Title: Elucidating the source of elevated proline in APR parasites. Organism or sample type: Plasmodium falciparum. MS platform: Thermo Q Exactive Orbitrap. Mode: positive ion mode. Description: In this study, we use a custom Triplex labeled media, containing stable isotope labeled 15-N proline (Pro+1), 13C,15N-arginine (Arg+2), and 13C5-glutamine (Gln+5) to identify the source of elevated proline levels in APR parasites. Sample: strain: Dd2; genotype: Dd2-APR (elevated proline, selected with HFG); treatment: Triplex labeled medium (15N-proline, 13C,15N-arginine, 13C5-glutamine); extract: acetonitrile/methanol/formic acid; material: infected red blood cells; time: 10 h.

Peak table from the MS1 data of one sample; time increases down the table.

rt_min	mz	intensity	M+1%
4.81	668.188	1.7e5	-
4.81	668.148	5.5e5	27
4.81	685.176	2.5e5	39
4.81	650.160	2.0e5	-
4.81	269.088	1.7e5	-
4.81	616.575	1.4e5	-
4.81	130.087	1.2e5	-
4.81	119.035	1.2e5	-
4.81	137.064	6.3e5	-
4.81	633.176	6.1e5	26
4.81	657.204	4.6e5	42
4.81	123.092	3.4e5	-
4.81	159.028	2.7e5	-
4.81	74.352	2.6e5	-
4.81	154.042	1.7e5	-
4.81	615.779	1.4e5	-
4.81	123.081	1.4e5	-
4.81	72.460	1.2e5	-
4.82	667.141	7.7e5	-
4.82	631.163	4.7e5	-
4.82	667.185	4.3e5	-
4.82	655.565	2.3e5	40
4.82	279.159	1.9e5	-
4.82	752.216	1.8e5	55
4.82	216.094	1.7e5	-
4.82	214.010	3.2e5	-
4.82	199.033	2.7e5	-
4.82	648.167	1.4e5	-
4.82	244.191	1.2e5	-
4.83	655.155	3.9e5	23
4.83	214.058	2.2e5	-
4.83	89.507	1.3e5	-
4.83	162.904	1.2e5	-
4.83	247.097	1.1e5	-
4.83	151.097	1.6e5	-
4.83	215.618	1.4e5	-
4.83	100.102	1.4e5	-
4.84	215.089	2.2e5	-
4.84	73.065	1.3e5	-
4.84	669.138	2.4e5	-
4.84	111.020	2.0e5	-
4.84	174.957	1.3e5	-
4.84	112.018	1.2e5	-
4.85	697.212	6.1e5	52
4.85	141.959	6.0e5	-
4.85	221.942	1.4e5	-
4.86	630.555	2.2e5	-
4.86	158.020	1.2e5	-
4.86	616.230	1.3e5	-
4.86	119.069	3.4e5	-
4.86	203.931	3.4e5	-
4.87	138.996	5.7e5	-
4.87	154.990	5.3e5	4
4.87	131.930	3.4e5	-
4.87	174.954	3.2e5	-
4.87	205.928	2.3e5	-
4.87	89.507	2.1e5	-
4.87	111.020	1.8e5	-
4.87	144.938	1.7e5	-
4.87	110.522	1.6e5	-
4.87	244.958	1.6e5	-
4.87	213.983	1.5e5	-
4.87	212.576	1.5e5	-
4.87	109.023	1.5e5	-
4.87	223.939	1.2e5	-
4.87	97.969	1.1e5	-
4.87	113.964	5.4e5	-
4.88	199.054	1.2e5	-
4.89	239.149	6.9e5	-
4.89	214.100	3.7e5	-
4.90	591.536	3.4e5	54
4.91	89.507	1.8e5	-
4.91	183.989	1.3e5	-
4.92	575.504	6.7e5	43
4.93	449.149	1.9e5	20
4.94	268.104	4.7e5	-
4.94	100.102	1.5e5	-
4.94	214.004	1.3e5	-
4.95	214.008	3.8e5	-
4.95	212.074	3.6e5	-
4.95	214.123	2.7e5	-
4.96	142.996	2.6e5	-
4.97	160.023	6.3e5	-
4.97	142.004	3.5e5	-
4.98	107.070	2.0e5	-
4.98	212.579	1.3e5	-
4.98	647.196	2.6e5	-
4.99	647.698	2.0e5	-
4.99	118.067	1.7e5	-
5.00	138.996	5.0e5	-
5.00	205.928	2.0e5	-
5.00	221.942	1.1e5	-
5.00	95.049	1.6e5	-
5.01	110.522	1.1e5	-
5.02	214.008	3.7e5	12
5.02	263.074	6.2e5	-
5.02	217.089	2.6e5	-
5.02	640.690	1.5e5	-
5.03	110.522	1.8e5	-
5.04	195.102	1.5e5	-
5.04	214.055	2.5e5	-
5.04	170.027	2.3e5	-
5.04	640.188	1.8e5	-
5.05	131.930	4.2e5	-
5.05	318.887	1.1e5	-
5.05	174.954	3.7e5	-
5.05	287.889	1.1e5	-
5.06	223.989	4.0e5	-
5.06	215.621	1.4e5	-
5.07	139.988	5.3e5	-
5.07	89.507	3.5e5	-
5.07	111.020	2.9e5	-
5.07	287.889	2.5e5	-
5.07	110.522	2.5e5	-
5.07	210.059	2.4e5	-
5.07	97.969	2.3e5	-
5.07	121.966	2.3e5	-
5.07	318.887	2.0e5	-
5.07	109.023	1.9e5	-
5.07	157.975	1.8e5	-
5.07	305.900	1.8e5	-
5.07	103.956	1.8e5	-
5.07	328.916	1.7e5	-
5.07	133.927	1.6e5	-
5.07	205.017	1.5e5	-
5.07	181.989	1.4e5	-
5.07	186.981	1.4e5	-
5.07	97.514	1.4e5	-
5.07	163.991	1.3e5	-
5.07	139.963	1.2e5	-
5.08	180.990	2.6e5	-
5.08	213.983	1.7e5	-
5.08	149.941	1.4e5	-
5.08	131.974	1.4e5	-
5.09	214.126	2.4e5	-
5.10	214.010	3.0e5	-
5.11	651.146	6.3e5	-
5.12	666.134	1.6e5	65
5.12	654.151	1.2e5	-
5.13	653.142	1.7e5	-
5.13	80.948	1.5e5	-
5.14	283.175	4.9e5	-
5.16	138.996	7.4e5	-
5.16	154.990	4.6e5	-
5.16	187.069	2.9e5	-
5.16	174.954	2.5e5	-
5.16	131.930	2.3e5	-
5.16	139.050	1.6e5	-
5.18	100.065	1.2e5	-
5.18	113.964	5.1e5	-
5.18	214.101	3.2e5	-
5.18	200.973	1.7e5	-
5.18	180.990	1.6e5	-
5.18	226.217	1.5e5	20
5.18	183.989	1.3e5	-
5.18	100.079	1.2e5	-
5.18	212.579	1.1e5	-
5.19	196.010	2.2e5	-
5.19	306.081	1.2e5	-
5.21	214.007	3.4e5	-
5.23	214.100	2.9e5	-
5.23	97.969	1.7e5	-
5.23	203.931	1.6e5	-
5.23	305.900	1.5e5	-
5.23	141.984	1.4e5	-
5.23	328.916	1.3e5	-
5.24	300.202	2.3e5	-
5.25	139.050	1.7e5	-
5.26	214.007	3.3e5	-
5.26	216.097	2.2e5	-
5.26	513.320	1.3e5	13
5.27	550.630	2.3e5	-
5.27	495.309	1.6e5	30
5.27	205.069	4.9e5	6
5.27	214.072	1.1e5	-
5.27	214.101	2.8e5	-
5.28	111.020	1.2e5	-
5.30	225.096	2.9e5	7
5.30	214.123	2.4e5	-
5.30	153.060	1.9e5	-
5.30	139.050	1.8e5	-
5.30	155.054	3.9e5	-
5.30	214.121	2.0e5	-
5.31	325.088	2.0e5	-
5.31	190.013	1.4e5	-
5.31	611.251	1.2e5	-
5.31	734.148	1.1e5	-
5.32	214.173	3.1e5	-
5.32	641.262	1.1e5	45
5.32	214.056	2.5e5	-
5.33	214.170	3.0e5	-
5.33	776.560	6.0e5	55
5.33	344.228	2.4e5	-
5.33	186.076	1.2e5	-
5.34	153.060	5.7e5	7
5.34	774.543	4.1e5	43
5.35	780.591	8.0e5	51
5.35	392.288	2.0e5	29
5.35	198.177	1.2e5	-
5.35	484.283	2.5e5	30
5.35	153.054	2.0e5	-
5.35	83.616	2.7e5	-
5.35	138.055	2.0e5	-
5.35	361.274	1.4e5	-
5.35	83.728	1.2e5	-
5.36	214.101	2.8e5	-
5.36	684.165	1.7e5	48
5.36	204.087	1.6e5	-
5.36	611.541	1.6e5	36
5.36	214.076	1.4e5	-
5.37	738.544	2.1e5	55
5.37	118.067	1.4e5	15
5.37	746.510	1.2e5	50
5.37	214.079	2.7e5	-
5.37	100.087	1.1e5	-
5.38	790.538	1.2e5	50
5.38	792.554	1.8e5	49
5.38	80.502	1.3e5	-
5.39	722.513	1.8e5	49
5.39	100.065	1.1e5	-
5.39	89.507	1.3e5	-
5.40	142.004	2.7e5	-
5.40	88.076	2.5e5	-
5.40	214.054	2.2e5	-
5.40	627.535	1.9e5	50
5.40	327.202	1.4e5	-
5.40	100.050	1.2e5	-
5.41	136.062	5.3e5	7
5.41	794.570	2.6e5	33
5.41	85.393	1.4e5	-
5.41	728.560	5.1e5	47
5.41	730.576	5.1e5	49
5.41	755.576	2.4e5	28
5.41	625.520	2.0e5	49
5.41	214.126	1.5e5	-
5.41	85.169	1.5e5	-
5.42	154.990	4.3e5	-
5.42	754.538	2.1e5	55
5.42	111.020	1.8e5	-
5.42	762.506	1.8e5	51
5.42	180.990	1.4e5	-
5.42	203.931	1.4e5	-
5.42	110.522	1.2e5	-
5.42	174.954	1.1e5	-
5.42	599.505	2.2e5	-
5.43	752.524	1.6e5	46
5.43	99.081	1.4e5	-
5.43	82.279	2.2e5	-
5.43	770.567	8.1e5	38
5.43	726.541	4.8e5	41
5.43	214.076	1.2e5	-
5.44	140.107	6.3e5	11
5.44	326.379	2.2e5	28
5.44	82.950	1.4e5	-
5.44	388.394	5.7e5	28
5.44	82.727	2.6e5	-
5.45	702.544	7.8e5	50
5.45	77.038	7.4e5	-
5.45	101.079	6.7e5	-
5.45	700.528	2.7e5	50
5.45	214.101	2.2e5	-
5.46	605.551	4.4e5	41
5.46	601.520	2.0e5	-
5.46	603.535	4.2e5	44
5.46	82.727	3.0e5	-
5.46	82.951	2.6e5	-
5.46	100.102	1.4e5	-
5.46	82.838	1.4e5	-
5.47	79.835	3.4e5	-
5.47	82.503	1.8e5	-
5.47	118.067	1.2e5	-
5.47	384.115	2.8e5	-
5.47	214.104	1.2e5	-
5.48	732.554	7.5e5	41
5.48	91.054	1.5e5	-
5.48	730.539	3.7e5	54
5.48	335.095	1.4e5	-
5.48	579.527	1.2e5	-
5.49	721.548	3.7e5	22
5.49	728.523	1.9e5	-
5.50	79.612	4.0e5	-
5.50	79.611	1.3e5	-
5.50	192.139	1.2e5	-
5.50	79.948	3.5e5	-
5.50	214.174	2.4e5	-
5.50	79.724	1.7e5	-
5.50	332.390	1.4e5	-
5.50	573.488	1.2e5	34
5.51	578.524	4.8e5	-
5.51	575.504	4.7e5	40
5.51	332.177	2.4e5	-
5.51	332.348	1.1e5	-
5.51	263.074	7.3e5	-
5.51	704.524	6.9e5	52
5.51	142.004	2.4e5	-
5.51	298.347	1.9e5	-
5.52	91.054	5.3e5	-
5.52	91.052	1.7e5	-
5.52	240.269	1.4e5	-
5.52	77.038	6.9e5	-
5.52	329.411	1.9e5	-
5.53	702.508	2.2e5	57
5.53	287.889	1.4e5	-
5.53	89.507	1.2e5	-
5.53	305.899	1.2e5	-
5.53	706.533	1.1e5	-
5.53	83.081	3.1e5	-
5.53	688.492	2.5e5	40
5.54	91.054	6.2e5	4
5.54	335.291	1.8e5	-
5.54	335.341	1.3e5	-
5.54	348.327	1.1e5	-
5.55	692.523	7.3e5	35
5.55	77.038	6.9e5	-
5.55	214.081	1.5e5	-
5.56	339.290	2.7e5	28
5.56	335.297	1.5e5	-
5.56	732.518	3.1e5	45
5.56	627.535	2.8e5	46
5.56	214.080	2.3e5	-
5.56	214.101	2.1e5	-
5.57	332.494	1.6e5	-
5.58	138.996	7.9e5	-
5.58	730.502	2.6e5	-
5.58	328.916	1.5e5	-
5.58	97.969	1.4e5	-
5.58	141.984	1.1e5	-
5.58	103.956	1.1e5	-
5.59	790.560	3.0e5	48
5.59	195.158	1.6e5	-
5.59	76.073	1.5e5	-
5.59	734.533	1.4e5	-
5.59	270.316	5.9e5	22
5.59	214.101	1.9e5	-
5.59	369.429	1.7e5	-
5.59	604.539	1.4e5	-
5.59	657.204	1.2e5	-
5.59	605.552	3.8e5	-
5.59	788.545	3.8e5	47
5.59	142.004	2.7e5	-
5.59	374.342	1.7e5	30
5.59	748.513	1.5e5	-
5.60	319.161	3.1e5	-
5.60	328.321	2.8e5	-
5.60	214.056	1.9e5	-
5.61	214.007	2.5e5	-
5.62	762.529	4.1e5	47
5.62	603.536	3.3e5	-
5.62	786.529	1.6e5	46
5.62	309.327	1.8e5	18
5.62	733.558	1.5e5	29
5.62	262.181	1.5e5	-
5.62	214.059	1.4e5	-
5.63	215.089	1.8e5	-
5.63	760.514	1.8e5	43
5.63	170.097	1.5e5	-
5.64	430.390	5.0e5	33
5.64	187.225	1.5e5	-
5.64	340.394	1.4e5	-
5.64	675.139	1.3e5	-
5.65	100.102	1.4e5	-
5.66	214.123	1.9e5	-
5.66	214.076	1.1e5	-
5.67	615.181	7.0e5	-
5.67	674.136	2.8e5	-
5.67	368.426	5.8e5	-
5.67	346.311	5.3e5	27
5.67	388.255	2.5e5	17
5.67	281.295	1.7e5	-
5.68	229.272	1.6e5	-
5.69	286.311	2.6e5	18
5.69	358.368	3.8e5	28
5.69	403.362	1.2e5	-
5.71	284.295	1.9e5	-
5.72	214.100	2.0e5	-
5.72	330.337	2.0e5	-
5.72	272.295	1.7e5	27
5.73	214.007	2.4e5	-
5.73	100.049	1.5e5	-
5.74	258.279	6.1e5	18
5.74	312.363	2.3e5	23
5.75	110.020	5.8e5	-
5.75	214.101	2.0e5	-
5.75	180.990	1.5e5	-
5.76	215.089	1.6e5	-
5.76	200.238	5.0e5	-
5.76	244.264	2.1e5	17
5.77	214.172	2.2e5	-
5.77	318.280	1.5e5	-
5.77	245.186	5.1e5	-
5.77	400.379	2.9e5	33
5.79	258.243	1.8e5	18
5.79	186.222	7.5e5	-
5.79	348.327	4.4e5	-
5.79	651.146	2.4e5	-
5.80	487.179	1.7e5	21
5.80	231.251	1.7e5	-
5.82	100.102	1.4e5	-
5.82	198.176	1.1e5	-
5.83	240.233	2.0e5	19
